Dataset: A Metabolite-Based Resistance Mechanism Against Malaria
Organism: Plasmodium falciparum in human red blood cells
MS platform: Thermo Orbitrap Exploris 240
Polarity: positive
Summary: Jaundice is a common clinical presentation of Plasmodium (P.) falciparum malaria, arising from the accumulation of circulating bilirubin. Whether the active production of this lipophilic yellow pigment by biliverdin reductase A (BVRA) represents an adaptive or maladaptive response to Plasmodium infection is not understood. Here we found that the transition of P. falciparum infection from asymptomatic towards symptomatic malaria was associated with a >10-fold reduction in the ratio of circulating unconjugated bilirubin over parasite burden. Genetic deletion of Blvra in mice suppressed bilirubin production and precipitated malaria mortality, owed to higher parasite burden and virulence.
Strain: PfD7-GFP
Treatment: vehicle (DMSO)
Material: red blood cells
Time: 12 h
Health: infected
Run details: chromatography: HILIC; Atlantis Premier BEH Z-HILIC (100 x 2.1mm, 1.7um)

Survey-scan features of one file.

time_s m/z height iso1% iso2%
867 888.762 8.4e4 - -
867 688.501 8.0e4 - -
868 757.702 1.7e5 - -
868 839.665 1.4e5 - -
868 795.526 1.4e5 - -
868 759.200 1.3e5 - -
868 797.736 1.2e5 - -
868 839.386 1.2e5 - -
868 896.819 1.2e5 - -
868 892.469 1.2e5 - -
868 888.818 9.9e4 - -
868 758.401 9.1e4 - -
868 243.026 6.0e4 - -
869 889.056 1.2e5 - -
869 798.632 1.1e5 - -
869 799.891 1.0e5 - -
869 794.998 1.0e5 - -
869 802.470 1.0e5 - -
869 855.667 8.8e4 - -
869 850.614 8.8e4 - -
869 755.248 7.7e4 - -
869 845.772 6.8e4 - -
869 793.313 6.8e4 - -
870 796.210 2.4e5 - -
870 844.055 1.8e5 - -
870 888.351 1.4e5 - -
870 837.385 1.2e5 - -
870 850.168 1.1e5 80 -
870 124.039 1.1e5 - -
870 805.422 9.3e4 - -
871 857.267 1.7e5 - -
871 890.115 1.5e5 - -
871 331.147 1.1e5 - -
871 838.387 1.1e5 - -
871 894.291 9.2e4 - -
871 897.816 8.3e4 - -
871 801.473 8.3e4 - -
871 591.315 6.0e4 - -
871 799.580 1.9e5 - -
871 759.551 1.9e5 - -
871 798.158 1.7e5 - -
871 843.276 1.5e5 - -
871 805.529 1.4e5 - -
871 888.408 1.3e5 - -
871 794.102 8.2e4 - -
871 892.350 6.4e4 - -
871 98.961 6.2e4 - -
872 891.235 2.5e5 - -
872 799.632 1.7e5 - -
872 891.587 1.3e5 - -
872 796.524 1.1e5 - -
872 793.418 9.2e4 - -
872 886.645 6.2e4 - -
873 846.609 1.5e5 - -
873 887.525 1.3e5 - -
873 887.291 1.3e5 - -
873 794.156 1.1e5 - -
873 886.701 1.0e5 - -
874 759.652 1.7e5 - -
874 796.578 1.5e5 - -
874 800.313 1.3e5 - -
874 798.841 1.1e5 - -
874 843.053 1.0e5 - -
874 850.557 9.7e4 - -
874 813.109 9.4e4 - -
874 688.411 9.3e4 - -
874 779.426 8.5e4 - -
874 98.981 8.2e4 - -
874 855.721 7.2e4 - -
874 128.070 6.1e4 - -
875 799.264 4.2e5 - -
875 896.702 2.4e5 - -
875 844.607 2.0e5 - -
875 844.217 1.3e5 151 -
875 890.175 8.3e4 - -
875 797.632 8.1e4 - -
875 98.968 8.0e4 - -
875 858.337 7.3e4 - -
876 891.706 1.8e5 - -
876 892.175 1.4e5 - -
876 893.645 1.2e5 - -
876 839.776 1.1e5 - -
876 892.762 9.7e4 - -
876 795.683 9.6e4 - -
876 688.547 9.0e4 - -
876 837.555 8.2e4 133 -
876 795.630 7.5e4 - -
876 852.139 6.3e4 - -
877 846.943 2.9e5 - -
877 721.097 2.2e5 - -
877 888.881 2.0e5 - -
877 893.411 1.6e5 - -
877 887.937 1.6e5 79 -
877 798.527 1.6e5 - -
877 889.998 1.5e5 - -
877 797.737 1.2e5 - -
877 802.420 1.2e5 - -
877 848.717 1.1e5 - -
877 890.233 1.1e5 - -
877 885.686 9.9e4 - -
